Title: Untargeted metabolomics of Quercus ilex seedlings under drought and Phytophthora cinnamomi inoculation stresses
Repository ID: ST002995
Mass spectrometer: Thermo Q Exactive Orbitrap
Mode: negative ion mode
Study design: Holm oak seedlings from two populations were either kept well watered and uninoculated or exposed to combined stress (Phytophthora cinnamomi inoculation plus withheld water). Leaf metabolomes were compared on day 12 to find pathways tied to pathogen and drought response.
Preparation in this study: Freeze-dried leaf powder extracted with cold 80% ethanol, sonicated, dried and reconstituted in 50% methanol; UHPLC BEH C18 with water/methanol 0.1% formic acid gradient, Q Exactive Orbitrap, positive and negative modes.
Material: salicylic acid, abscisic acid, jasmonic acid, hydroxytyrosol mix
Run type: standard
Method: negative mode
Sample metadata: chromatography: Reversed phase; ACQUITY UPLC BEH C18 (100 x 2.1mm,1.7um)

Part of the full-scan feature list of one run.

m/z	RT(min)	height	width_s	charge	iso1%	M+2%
104.929	12.31	1.2e5	18	-	-	-
684.832	12.33	6.8e5	108	-	-	-
882.776	12.33	4.9e5	96	-	-	-
944.747	12.33	2.3e5	69	-	-	-
488.827	12.33	1.4e5	9	-	-	-
117.019	12.33	1.3e5	7	-	-	-
456.862	12.33	1.1e5	5	-	-	-
572.868	12.34	1.3e5	13	-	-	-
181.976	12.36	8.2e5	181	-	-	-
112.421	12.36	5.9e5	8	-	-	-
113.554	12.36	5.9e5	5	-	-	-
194.924	12.36	3.8e5	157	-	-	-
630.847	12.36	1.6e5	5	-	-	-
180.965	12.36	1.4e5	131	-	-	-
798.819	12.36	1.3e5	9	-	-	-
206.885	12.36	1.2e5	30	-	-	-
388.875	12.36	1.2e5	6	-	-	-
679.819	12.36	1.1e5	6	-	-	-
391.904	12.37	2.9e5	97	-	-	-
651.870	12.37	2.7e5	123	-	-	-
701.843	12.37	2.0e5	12	-	-	-
571.834	12.37	1.9e5	14	-	-	-
664.841	12.37	1.9e5	43	-	-	-
131.947	12.37	1.6e5	18	-	-	-
516.846	12.37	1.6e5	94	-	-	-
314.882	12.37	1.4e5	20	-	-	-
222.950	12.37	1.4e5	7	-	-	-
916.800	12.37	1.2e5	11	-	-	-
320.888	12.37	1.1e5	11	-	-	-
132.948	12.37	9.5e4	7	-	-	-
392.905	12.38	1.6e5	86	-	-	-
122.024	12.38	1.4e5	5	-	-	-
747.804	12.38	1.2e5	11	-	-	-
474.867	12.38	1.1e5	14	-	-	-
265.950	12.38	1.0e5	7	-	-	-
990.803	12.38	9.7e4	6	-	-	-
113.555	12.40	5.2e5	12	-	-	-
233.947	12.40	3.0e5	67	-	-	-
466.871	12.40	2.3e5	53	-	-	-
729.820	12.40	1.5e5	10	-	-	-
718.800	12.40	1.4e5	6	-	-	-
316.957	12.40	1.1e5	8	-	-	-
746.750	12.40	1.0e5	5	-	-	-
876.760	12.41	3.5e5	68	-	-	-
468.845	12.41	1.6e5	29	-	-	-
324.868	12.41	1.5e5	27	-	-	-
724.817	12.42	1.6e5	11	-	-	-
198.894	12.42	1.3e5	24	-	-	-
650.839	12.42	9.2e4	5	-	-	-
678.814	12.44	8.6e5	102	-	-	-
1018.751	12.44	2.7e5	61	-	-	-
480.869	12.44	2.5e5	92	-	-	-
325.906	12.44	1.6e5	19	-	-	-
562.860	12.44	1.5e5	9	-	-	-
430.876	12.44	1.4e5	26	-	-	-
179.014	12.44	1.3e5	11	-	-	-
714.842	12.44	1.3e5	6	-	-	-
814.789	12.45	5.9e5	107	-	-	-
91.460	12.45	2.7e5	31	-	-	-
173.909	12.45	2.0e5	100	-	-	-
410.847	12.45	1.4e5	20	-	-	-
641.813	12.45	1.2e5	12	-	-	-
798.773	12.45	1.2e5	17	-	-	-
503.873	12.46	3.1e5	21	-	-	-
814.741	12.46	1.3e5	6	-	-	-
402.856	12.46	1.1e5	6	-	-	-
405.883	12.48	1.5e5	29	-	-	-
684.861	12.48	1.5e5	10	-	-	-
301.935	12.48	1.4e5	13	-	-	-
613.811	12.48	1.4e5	8	-	-	-
504.881	12.49	2.3e5	87	-	-	-
133.018	12.49	1.9e5	130	-	-	-
113.011	12.49	1.6e5	41	-	-	-
758.785	12.49	1.6e5	29	-	-	-
219.051	12.49	1.4e5	28	-	-	-
565.869	12.49	1.3e5	7	-	-	-
113.554	12.50	5.9e5	3	-	-	-
112.421	12.50	5.8e5	4	-	-	-
182.977	12.50	2.9e5	118	-	-	-
684.781	12.50	2.3e5	50	-	-	-
769.830	12.50	1.2e5	4	-	-	-
172.929	12.50	1.1e5	7	-	-	-
610.826	12.52	7.8e5	101	-	-	-
613.836	12.52	2.7e5	67	-	-	-
112.972	12.52	2.6e5	17	-	-	-
468.896	12.52	2.4e5	118	-	-	-
472.868	12.52	2.1e5	56	-	-	-
521.862	12.52	1.4e5	29	-	-	-
374.872	12.52	1.4e5	12	-	-	-
606.795	12.52	1.3e5	14	-	-	-
800.815	12.52	1.3e5	7	-	-	-
400.856	12.53	1.8e5	55	-	-	-
661.831	12.53	1.6e5	4	-	-	-
698.834	12.55	2.2e5	10	-	-	-
652.800	12.55	2.0e5	53	-	-	-
467.835	12.55	1.4e5	28	-	-	-
323.917	12.56	3.4e5	95	-	-	-
176.909	12.56	3.3e5	39	-	-	-
732.828	12.56	2.1e5	83	-	-	-
469.853	12.56	2.0e5	33	-	-	-
